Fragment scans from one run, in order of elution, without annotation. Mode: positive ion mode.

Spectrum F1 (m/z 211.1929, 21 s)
{88.1134, 100.0}
{98.9857, 13.4}
{112.8955, 98.0}
{169.0988, 4.1}
{193.0869, 4.2}
{211.1931, 22.9}

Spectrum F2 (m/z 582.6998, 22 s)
{112.8960, 45.1}
{114.8934, 29.5}
{136.9405, 16.0}
{268.8294, 26.4}
{270.8280, 28.0}
{286.8035, 16.8}
{288.7993, 13.0}
{292.8762, 28.6}
{294.8727, 14.7}
{308.8507, 12.2}
{310.8494, 18.0}
{318.9183, 14.8}
{402.7183, 11.9}
{482.9265, 15.0}
{484.7248, 56.0}
{500.7018, 16.3}
{500.8639, 13.8}
{582.7077, 100.0}

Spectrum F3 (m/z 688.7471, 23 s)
{112.8949, 14.1}
{114.8924, 12.7}
{268.8300, 11.8}
{270.8248, 21.0}
{276.8982, 12.3}
{278.8969, 10.1}
{292.8731, 25.7}
{294.8771, 27.3}
{392.8448, 9.4}
{450.8121, 9.3}
{490.8333, 12.7}
{508.7561, 13.9}
{516.6519, 9.3}
{524.7410, 11.3}
{532.8162, 13.4}
{590.7817, 28.3}
{590.8130, 15.0}
{688.7521, 100.0}

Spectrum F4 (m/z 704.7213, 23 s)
{112.8958, 19.4}
{114.8949, 9.8}
{136.9424, 10.2}
{263.0444, 10.2}
{268.8371, 17.0}
{270.8270, 22.4}
{278.8966, 12.3}
{292.8762, 35.6}
{294.8720, 18.9}
{426.7601, 16.3}
{450.8076, 9.4}
{508.7743, 24.1}
{524.7476, 30.1}
{525.0691, 9.6}
{546.7828, 14.2}
{606.7478, 37.6}
{645.1240, 9.4}
{704.7126, 100.0}

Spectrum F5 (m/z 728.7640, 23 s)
{112.8956, 10.5}
{114.8908, 8.8}
{136.9401, 10.4}
{270.8289, 12.4}
{276.9016, 8.6}
{292.8727, 31.2}
{294.8736, 30.0}
{300.9452, 10.2}
{302.9443, 14.4}
{316.9275, 10.0}
{450.8046, 22.8}
{474.8539, 14.7}
{532.8156, 17.3}
{548.7840, 32.4}
{564.7455, 10.8}
{572.8285, 11.5}
{630.7950, 35.1}
{728.7631, 100.0}

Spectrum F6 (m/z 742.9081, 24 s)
{136.9390, 11.5}
{218.9433, 17.5}
{284.9716, 8.0}
{292.8773, 26.4}
{300.9460, 37.4}
{316.9185, 26.2}
{382.9478, 8.3}
{398.9220, 9.6}
{464.7834, 13.2}
{464.9486, 21.2}
{480.9250, 28.6}
{546.7825, 8.6}
{546.9554, 11.6}
{562.9291, 47.0}
{578.9078, 25.0}
{644.7733, 11.5}
{644.9285, 22.1}
{742.9044, 100.0}

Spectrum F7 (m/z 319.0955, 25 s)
{94.9308, 0.8}
{136.9411, 10.3}
{138.9392, 18.4}
{218.9432, 4.9}
{220.9425, 9.4}
{236.9166, 5.8}
{274.9093, 0.9}
{319.0959, 100.0}

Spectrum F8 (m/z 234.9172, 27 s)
{136.9413, 100.0}
{234.9180, 24.2}

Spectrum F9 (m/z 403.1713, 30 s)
{119.0502, 37.9}
{121.0059, 9.6}
{152.1085, 6.7}
{265.1072, 15.7}
{283.1185, 47.0}
{305.1063, 14.6}
{306.0477, 50.0}
{320.9517, 6.9}
{321.0843, 12.3}
{321.1280, 8.4}
{321.1734, 10.4}
{343.0593, 11.2}
{343.1874, 7.2}
{357.2691, 10.5}
{385.1730, 24.6}
{386.2262, 15.8}
{387.1730, 19.0}
{403.1766, 100.0}

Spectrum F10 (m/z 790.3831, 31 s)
{105.0706, 4.4}
{267.1228, 8.0}
{387.1801, 100.0}
{404.2069, 62.6}
{790.3793, 27.0}

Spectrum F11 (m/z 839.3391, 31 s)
{425.1359, 40.4}
{453.1664, 100.0}
{839.3373, 12.5}

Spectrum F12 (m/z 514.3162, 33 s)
{83.0871, 2.1}
{100.1139, 20.6}
{119.0869, 9.1}
{135.0819, 2.0}
{281.1390, 1.7}
{415.2115, 17.6}
{514.3163, 100.0}

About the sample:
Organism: Homo sapiens
Study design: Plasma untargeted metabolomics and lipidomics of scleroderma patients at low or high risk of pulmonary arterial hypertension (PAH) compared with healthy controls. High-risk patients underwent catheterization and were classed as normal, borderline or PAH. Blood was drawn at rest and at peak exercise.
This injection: clinical group: healthy control; treatment: peak exercise; material: plasma; method: reversed-phase LC-MS, positive mode, QTOF
Dataset: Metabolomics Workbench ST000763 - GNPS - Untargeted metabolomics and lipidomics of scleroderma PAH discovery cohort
